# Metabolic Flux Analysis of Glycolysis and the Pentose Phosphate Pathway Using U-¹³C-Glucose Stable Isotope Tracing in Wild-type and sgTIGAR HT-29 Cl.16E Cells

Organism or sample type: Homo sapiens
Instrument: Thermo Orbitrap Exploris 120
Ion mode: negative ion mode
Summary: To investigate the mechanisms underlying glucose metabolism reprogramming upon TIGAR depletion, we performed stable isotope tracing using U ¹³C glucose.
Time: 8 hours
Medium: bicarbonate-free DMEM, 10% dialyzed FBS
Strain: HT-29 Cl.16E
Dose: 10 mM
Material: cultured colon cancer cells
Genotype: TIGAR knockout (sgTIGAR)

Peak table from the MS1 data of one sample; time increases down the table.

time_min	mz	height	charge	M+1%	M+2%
4.29	961.0792	7.3e5	-	-	-
4.30	551.0597	1.6e6	-	-	-
4.30	373.0105	1.4e6	-	-	-
4.30	447.0346	9.7e5	-	-	-
4.30	895.0182	8.8e5	-	-	-
4.30	772.9961	8.6e5	-	-	-
4.30	143.0234	6.8e5	-	-	-
4.30	96.7570	6.5e5	-	-	-
4.30	846.0398	1.4e6	-	-	-
4.30	732.0158	6.1e5	-	-	-
4.31	124.0016	6.5e5	-	-	-
4.31	272.0186	1.6e6	-	-	-
4.31	551.0042	1.4e6	-	-	-
4.31	928.0426	9.1e5	-	-	-
4.31	223.0127	8.9e5	-	-	-
4.31	715.0063	7.0e5	-	-	-
4.32	76.2561	5.9e5	-	-	-
4.33	97.6723	1.1e6	-	-	-
4.33	813.0155	1.5e6	-	-	-
4.33	932.5281	1.2e6	-	-	-
4.33	568.0095	5.3e5	-	-	-
4.33	328.9844	4.7e5	-	-	-
4.34	891.5265	7.0e5	-	-	-
4.34	96.7571	4.7e5	-	-	-
4.34	143.0236	4.7e5	-	-	-
4.34	241.0929	3.8e5	-	-	-
4.34	551.0604	1.1e6	-	-	-
4.34	365.0314	5.6e5	-	-	-
4.34	944.5084	5.6e5	-	-	-
4.34	106.7838	5.4e5	-	-	-
4.34	862.0037	1.1e6	-	-	-
4.34	856.0777	5.1e5	-	-	-
4.34	1015.0312	4.8e5	-	-	-
4.35	427.0187	1.6e6	-	-	-
4.35	79.5607	9.0e5	-	-	-
4.35	783.0257	4.6e5	-	-	-
4.35	634.0564	4.0e5	-	-	-
4.36	509.0216	1.8e6	-	-	-
4.36	1026.0101	1.3e6	1	23	-
4.36	492.9903	1.8e6	-	-	-
4.36	410.9872	1.7e6	-	-	-
4.36	345.0154	1.4e6	-	-	-
4.36	263.0126	1.2e6	-	-	-
4.36	823.0083	3.7e5	-	-	-
4.37	591.0246	8.7e5	-	-	-
4.37	974.0306	4.5e5	-	-	-
4.37	485.0032	1.3e6	-	-	-
4.37	944.0068	1.2e6	-	-	-
4.37	650.0128	8.0e5	-	-	-
4.37	1026.5118	6.1e5	-	-	-
4.37	985.5097	5.8e5	-	-	-
4.37	659.0014	3.4e5	-	-	-
4.37	510.0249	3.1e5	-	-	-
4.37	82.0035	3.1e5	-	-	-
4.37	73.0295	2.8e5	-	-	-
4.37	860.9948	2.8e5	-	-	-
4.38	780.0009	6.8e5	-	-	-
4.38	636.0098	6.2e5	-	-	-
4.38	224.0267	2.7e5	-	-	-
4.38	903.5073	6.2e5	-	-	-
4.38	862.5052	5.4e5	-	-	-
4.38	472.0037	4.8e5	-	-	-
4.38	987.0135	3.4e5	-	-	-
4.38	809.0225	2.1e5	-	-	-
4.39	141.0141	1.7e6	-	-	-
4.39	341.1088	1.7e6	-	-	-
4.39	955.9875	5.6e5	-	-	-
4.39	996.9890	5.8e5	-	-	-
4.39	423.1119	5.3e5	-	-	-
4.39	1037.9908	5.1e5	-	-	-
4.39	610.9877	2.3e5	-	-	-
4.39	882.0181	2.2e5	-	-	-
4.39	246.9811	1.9e5	-	-	-
4.40	914.9861	6.4e5	2	81	-
4.40	792.4829	3.3e5	-	-	-
4.40	783.0257	2.9e5	-	-	-
4.40	733.0125	2.5e5	-	-	-
4.40	299.0061	2.0e5	-	-	-
4.40	673.0278	1.8e5	-	-	-
4.40	750.9798	5.8e5	-	-	-
4.40	836.9763	4.4e5	-	-	-
4.40	1043.5508	4.2e5	-	-	-
4.40	997.4905	2.9e5	-	-	-
4.40	120.0316	2.7e5	-	-	-
4.41	554.0068	5.8e5	-	-	-
4.41	956.4886	4.5e5	-	-	-
4.41	856.0786	2.6e5	-	-	-
4.41	886.4673	1.9e5	-	-	-
4.41	881.9718	1.9e5	-	-	-
4.41	306.0208	1.8e5	-	-	-
4.41	775.0792	1.7e5	-	-	-
4.42	926.9666	7.6e5	-	-	-
4.42	832.9832	6.2e5	2	80	-
4.42	967.9678	4.4e5	-	-	-
4.42	112.9225	1.9e5	-	-	-
4.42	141.0206	1.1e6	-	-	-
4.42	873.9846	6.9e5	-	-	-
4.42	92.0345	3.3e5	-	-	-
4.42	387.0131	3.1e5	-	-	-
4.42	668.9772	2.9e5	-	-	-
4.42	979.9480	2.7e5	-	-	-
4.42	1010.0361	2.3e5	-	-	-
4.42	896.0220	2.0e5	-	-	-
4.42	486.0067	2.0e5	-	-	-
4.42	951.9941	2.0e5	-	-	-
4.42	800.0153	1.9e5	-	-	-
4.43	945.0095	2.3e5	-	-	-
4.43	538.0199	1.8e5	-	-	-
4.43	791.9818	7.5e5	-	-	-
4.43	885.9651	3.9e5	-	-	-
4.43	751.4820	3.7e5	-	-	-
4.43	253.2173	1.8e5	-	-	-
4.43	74.0247	3.8e5	-	-	-
4.43	968.4700	3.5e5	-	-	-
4.43	799.9693	2.9e5	-	-	-
4.43	845.4648	2.3e5	-	-	-
4.43	992.9948	2.2e5	-	-	-
4.43	934.9533	2.1e5	-	-	-
4.43	510.0249	1.8e5	-	-	-
4.43	893.9525	1.7e5	-	-	-
4.44	977.0212	5.0e5	-	-	-
4.44	718.0131	4.8e5	-	-	-
4.44	246.0418	2.5e5	-	-	-
4.44	922.9735	2.1e5	-	-	-
4.44	920.5469	1.8e5	-	-	-
4.44	709.9786	3.9e5	-	-	-
4.44	762.9605	3.8e5	-	-	-
4.44	1020.9501	2.4e5	-	-	-
4.45	1008.9694	7.2e5	-	-	-
4.45	938.9477	2.5e5	-	-	-
4.45	897.9460	2.1e5	-	-	-
4.45	390.0005	5.8e5	-	-	-
4.45	114.0561	3.1e5	-	-	-
4.45	614.9860	2.3e5	-	-	-
4.45	852.9509	2.2e5	-	-	-
4.46	754.9733	4.7e5	-	-	-
4.46	672.9705	4.3e5	1	26	-
4.46	778.9920	2.9e5	-	-	-
4.46	927.4681	2.4e5	-	-	-
4.46	856.9442	2.2e5	-	-	-
4.46	714.9551	1.9e5	-	-	-
4.46	143.9914	1.8e6	-	-	-
4.46	225.9945	6.0e5	-	-	-
4.46	918.9794	2.6e5	-	-	-
4.46	966.9594	1.8e5	-	-	-
4.47	200.0540	1.6e6	-	-	-
4.47	201.0255	1.4e6	-	-	-
4.47	119.0170	8.5e5	-	-	-
4.47	307.9975	5.6e5	-	-	-
4.47	803.9622	3.9e5	-	-	-
4.47	164.0387	2.5e5	-	-	-
4.47	335.1476	2.3e5	-	-	-
4.47	844.9638	5.9e5	-	-	-
4.47	680.9574	2.1e5	-	-	-
4.47	259.0912	1.9e5	-	-	-
4.47	950.9280	1.8e5	-	-	-
4.48	217.0030	6.4e5	-	-	-
4.48	1032.9306	1.9e5	1	29	-
4.48	223.0278	5.9e5	-	-	-
4.48	112.0517	5.3e5	-	-	-
4.48	590.9674	2.5e5	-	-	-
4.48	119.0170	8.5e5	-	-	-
4.48	130.0874	3.8e5	-	-	-
4.48	118.0412	2.1e5	-	-	-
4.48	804.4641	1.9e5	-	-	-
4.49	696.9889	3.2e5	-	-	-
4.49	203.0232	2.4e5	-	-	-
4.49	161.0455	1.7e5	-	-	-
4.49	443.1407	2.0e5	-	-	-
4.49	167.0657	1.9e5	-	-	-
4.49	506.1362	1.7e5	-	-	-
4.51	112.0517	4.7e5	-	-	-
4.51	196.9943	1.9e5	-	-	-
4.52	119.0170	8.7e5	-	-	-
4.52	158.0344	3.2e5	-	-	-
4.52	165.0404	4.9e5	-	-	-
4.52	172.9579	4.3e5	-	-	-
4.52	85.0043	4.2e5	-	-	-
4.52	672.0076	3.4e5	1	21	31
4.52	754.0104	3.2e5	1	23	28
4.52	178.9837	2.2e5	-	-	-
4.53	170.0572	6.9e5	-	-	-
4.53	484.0402	6.0e5	1	16	27
4.53	566.0432	5.2e5	1	16	21
4.53	154.0622	4.9e5	-	-	-
4.53	648.0463	4.2e5	1	20	23
4.53	590.0045	2.3e5	1	16	29
4.53	161.0090	2.0e5	-	-	-
4.53	251.0633	1.2e6	-	-	-
4.53	238.0309	4.3e5	-	-	-
4.53	221.0307	9.9e5	1	7	50
4.53	320.0340	8.8e5	1	9	25
4.53	173.0454	7.8e5	-	-	-
4.53	402.0370	7.5e5	1	13	28
4.53	178.9837	5.5e5	-	-	-
4.53	581.0539	3.7e5	1	13	-
4.53	663.0572	2.4e5	1	16	49
4.53	404.1045	1.8e5	-	-	-
4.53	769.0214	1.8e5	-	-	-
4.54	171.0387	1.8e6	1	6	-
